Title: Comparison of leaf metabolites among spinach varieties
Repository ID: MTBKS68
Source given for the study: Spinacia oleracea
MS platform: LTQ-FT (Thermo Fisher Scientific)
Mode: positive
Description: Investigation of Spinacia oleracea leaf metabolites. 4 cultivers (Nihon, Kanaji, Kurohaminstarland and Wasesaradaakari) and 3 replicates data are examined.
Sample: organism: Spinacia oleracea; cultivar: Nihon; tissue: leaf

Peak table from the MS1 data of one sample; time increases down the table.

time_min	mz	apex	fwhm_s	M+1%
20.84	188.019	6.7e3	39	-
20.87	509.092	2.4e4	11	-
20.91	425.092	2.7e4	14	-
20.98	218.102	4.2e4	10	-
20.98	235.182	1.4e4	14	-
20.98	195.088	6.4e3	18	-
21.03	668.276	4.9e4	9	-
21.07	266.232	4.6e4	25	-
21.07	788.215	2.4e4	16	-
21.10	649.233	4.6e4	14	-
21.10	611.287	2.2e4	15	-
21.10	239.212	5.7e3	18	-
21.14	656.218	2.9e4	10	-
21.17	469.354	2.2e4	87	-
21.21	236.184	3.8e4	11	-
21.21	1110.427	3.6e4	11	-
21.21	1110.284	2.9e4	11	-
21.21	1110.713	2.1e4	9	-
21.21	376.031	1.5e4	41	-
21.26	324.207	8.9e3	9	-
21.29	266.232	4.2e4	16	-
21.29	872.283	3.8e4	11	-
21.32	377.041	4.4e4	105	-
21.32	375.581	2.9e4	9	-
21.35	983.688	4.8e4	7	-
21.35	983.939	4.5e4	7	-
21.35	969.875	4.0e4	10	-
21.35	688.209	2.3e4	7	-
21.38	142.097	3.8e4	27	-
21.38	1131.486	2.3e4	8	94
21.38	394.312	1.9e4	12	-
21.41	969.704	3.3e4	12	-
21.41	1495.715	2.3e4	85	-
21.41	224.185	1.4e4	19	-
21.44	1029.098	3.2e4	9	131
21.49	1029.266	3.7e4	9	-
21.49	249.206	1.7e4	51	-
21.52	492.244	3.7e4	22	-
21.52	810.935	1.5e4	17	-
21.58	926.365	3.7e4	6	-
21.58	612.208	2.0e4	28	-
21.58	609.264	1.7e4	48	-
21.62	224.185	1.6e4	29	-
21.70	1089.588	4.0e4	8	-
21.73	1118.722	3.3e4	109	-
21.73	142.097	3.2e4	47	-
21.73	321.675	2.5e4	8	-
21.73	611.274	1.9e4	10	-
21.73	1051.070	1.8e4	10	-
21.75	631.222	2.8e4	11	-
21.78	143.118	1.2e4	10	-
21.82	919.249	2.2e4	8	-
21.82	950.289	1.9e4	16	-
21.82	958.422	1.0e4	11	-
21.85	266.232	4.9e4	32	-
21.85	771.270	3.7e4	14	-
21.85	609.299	7.9e3	35	-
21.89	540.612	4.3e4	78	-
21.89	611.287	2.1e4	60	-
21.94	958.921	8.9e3	11	-
21.97	491.300	2.3e4	25	-
22.01	847.228	4.3e4	9	-
22.01	509.310	1.1e4	25	-
22.04	489.628	2.2e4	11	-
22.12	1122.531	3.5e4	10	-
22.12	969.424	3.2e4	10	-
22.19	181.122	2.8e4	7	-
22.19	932.318	1.8e4	19	-
22.22	247.557	4.6e4	7	-
22.22	514.087	2.8e4	12	-
22.22	247.554	1.9e4	7	-
22.22	247.553	1.5e4	7	-
22.25	641.171	3.3e4	7	-
22.27	609.217	3.1e4	12	-
22.27	401.601	2.2e4	5	-
22.27	252.082	1.5e4	14	-
22.27	382.029	1.1e4	73	-
22.27	394.299	7.2e3	26	-
22.30	269.113	1.8e4	12	-
22.30	401.596	9.4e3	9	-
22.33	379.038	2.6e4	36	-
22.33	803.235	2.3e4	10	-
22.33	252.088	1.5e4	10	-
22.33	391.284	1.3e4	42	-
22.33	935.955	1.3e4	9	-
22.33	473.201	1.1e4	31	-
22.33	810.394	1.1e4	14	-
22.38	709.272	1.2e4	10	-
22.38	1101.636	7.4e3	9	-
22.42	377.041	4.4e4	60	-
22.42	236.184	3.3e4	11	-
22.42	609.264	1.4e4	29	-
22.42	142.098	7.0e3	18	-
22.45	142.097	3.1e4	22	-
22.45	143.118	1.1e4	43	-
22.45	470.357	1.1e4	15	-
22.45	324.207	8.0e3	72	-
22.48	650.265	5.1e4	11	-
22.48	619.202	3.4e4	9	-
22.48	143.118	1.5e4	22	-
